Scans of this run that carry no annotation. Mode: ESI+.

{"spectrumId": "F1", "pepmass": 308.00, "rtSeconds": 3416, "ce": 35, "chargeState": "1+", "mz": [175.07, 180.11, 202.07, 208.09, 209.05, 216.05, 223.06, 237.89, 240.13, 244.04, 245.16, 265.95, 279.97], "relInt": [8, 3, 30, 7, 10, 3, 2, 2, 1, 92, 12, 54, 100]}

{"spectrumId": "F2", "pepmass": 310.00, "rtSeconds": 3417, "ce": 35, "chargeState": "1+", "mz": [175.08, 176.98, 202.01, 204.05, 208.11, 209.13, 240.06, 244.05, 245.18, 246.07, 247.09, 267.94, 281.34, 282.01], "relInt": [5, 5, 10, 18, 5, 6, 3, 30, 12, 59, 10, 59, 13, 100]}

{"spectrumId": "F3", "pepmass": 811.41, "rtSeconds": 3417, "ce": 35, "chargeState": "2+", "mz": [665.85, 666.54, 680.12, 681.05, 722.64, 728.05, 736.59, 737.47, 788.23, 793.65, 1065.48, 1164.53, 1165.57, 1221.55], "relInt": [7, 8, 42, 7, 14, 5, 100, 18, 15, 6, 6, 15, 11, 6]}

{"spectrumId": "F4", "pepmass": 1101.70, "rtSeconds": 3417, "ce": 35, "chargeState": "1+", "mz": [339.33, 485.32, 486.32, 504.29, 607.29, 647.27, 665.28, 745.30, 891.44, 892.49, 970.67, 988.38, 1043.48, 1083.57], "relInt": [5, 14, 7, 5, 9, 29, 100, 4, 6, 7, 4, 6, 18, 32]}

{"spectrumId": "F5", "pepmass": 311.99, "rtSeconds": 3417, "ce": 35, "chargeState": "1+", "mz": [177.04, 204.09, 206.04, 209.17, 210.13, 211.13, 245.42, 246.09, 247.12, 248.15, 249.13, 269.89, 283.12, 283.99], "relInt": [8, 20, 9, 4, 6, 6, 7, 56, 16, 30, 4, 58, 17, 100]}

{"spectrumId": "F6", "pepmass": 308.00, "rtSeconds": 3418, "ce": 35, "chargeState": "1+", "mz": [175.00, 180.21, 202.05, 208.16, 209.16, 216.02, 222.90, 238.17, 244.04, 245.12, 266.04, 280.02], "relInt": [5, 3, 23, 6, 8, 2, 2, 2, 77, 10, 40, 100]}

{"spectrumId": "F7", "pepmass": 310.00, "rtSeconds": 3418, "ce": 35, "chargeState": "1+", "mz": [175.15, 177.12, 202.07, 204.10, 208.11, 209.12, 210.15, 211.16, 244.10, 245.12, 246.06, 247.13, 267.96, 282.02], "relInt": [3, 5, 8, 19, 5, 6, 3, 3, 28, 7, 52, 7, 49, 100]}

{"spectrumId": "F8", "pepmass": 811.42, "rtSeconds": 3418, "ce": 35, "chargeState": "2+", "mz": [666.10, 679.81, 680.55, 722.72, 736.64, 737.52, 787.76, 788.64, 794.03, 801.83, 1065.48, 1164.55, 1165.60, 1221.56], "relInt": [11, 22, 30, 12, 100, 20, 9, 14, 7, 6, 8, 16, 14, 6]}

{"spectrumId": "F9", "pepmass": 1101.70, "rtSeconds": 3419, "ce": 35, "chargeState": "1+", "mz": [339.21, 391.33, 485.28, 486.27, 504.28, 607.32, 632.27, 647.40, 665.27, 891.35, 892.35, 970.59, 1043.43, 1083.58], "relInt": [6, 3, 16, 6, 4, 7, 3, 27, 100, 7, 4, 4, 18, 26]}

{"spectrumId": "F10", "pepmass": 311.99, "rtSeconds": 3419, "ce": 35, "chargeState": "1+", "mz": [177.05, 204.05, 206.12, 209.08, 210.06, 211.02, 246.05, 247.12, 248.07, 249.11, 269.14, 269.96, 283.01, 283.98], "relInt": [6, 19, 10, 4, 6, 8, 62, 13, 33, 5, 8, 51, 17, 100]}

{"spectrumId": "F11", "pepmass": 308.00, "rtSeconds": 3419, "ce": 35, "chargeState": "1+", "mz": [175.11, 180.10, 202.00, 208.16, 209.18, 216.10, 222.96, 237.96, 244.08, 245.02, 265.95, 280.09], "relInt": [7, 3, 28, 9, 9, 2, 3, 2, 95, 11, 53, 100]}

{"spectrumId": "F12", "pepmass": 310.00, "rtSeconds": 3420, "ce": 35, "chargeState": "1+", "mz": [177.01, 180.10, 201.95, 204.06, 208.11, 209.11, 211.21, 225.01, 244.11, 245.11, 246.04, 247.16, 268.00, 282.07], "relInt": [6, 3, 10, 19, 4, 7, 3, 4, 28, 7, 57, 6, 54, 100]}

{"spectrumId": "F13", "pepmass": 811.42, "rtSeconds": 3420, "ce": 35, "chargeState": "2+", "mz": [666.11, 680.13, 680.99, 722.68, 736.38, 737.00, 788.24, 793.19, 793.97, 1065.48, 1066.52, 1164.50, 1165.58, 1222.58], "relInt": [17, 65, 13, 17, 66, 100, 25, 8, 9, 11, 8, 22, 17, 7]}

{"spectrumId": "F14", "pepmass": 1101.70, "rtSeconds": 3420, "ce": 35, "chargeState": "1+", "mz": [339.26, 485.37, 486.37, 504.32, 607.41, 632.36, 647.21, 665.26, 745.28, 891.39, 892.42, 970.45, 1043.37, 1083.56], "relInt": [6, 16, 5, 4, 9, 4, 27, 100, 5, 7, 4, 6, 16, 28]}

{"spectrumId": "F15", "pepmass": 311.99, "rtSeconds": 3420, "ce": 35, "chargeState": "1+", "mz": [177.01, 203.97, 206.05, 209.18, 210.17, 211.16, 241.95, 245.27, 246.09, 247.09, 248.05, 249.11, 269.93, 283.89], "relInt": [5, 16, 6, 2, 5, 6, 3, 4, 44, 11, 29, 2, 46, 100]}
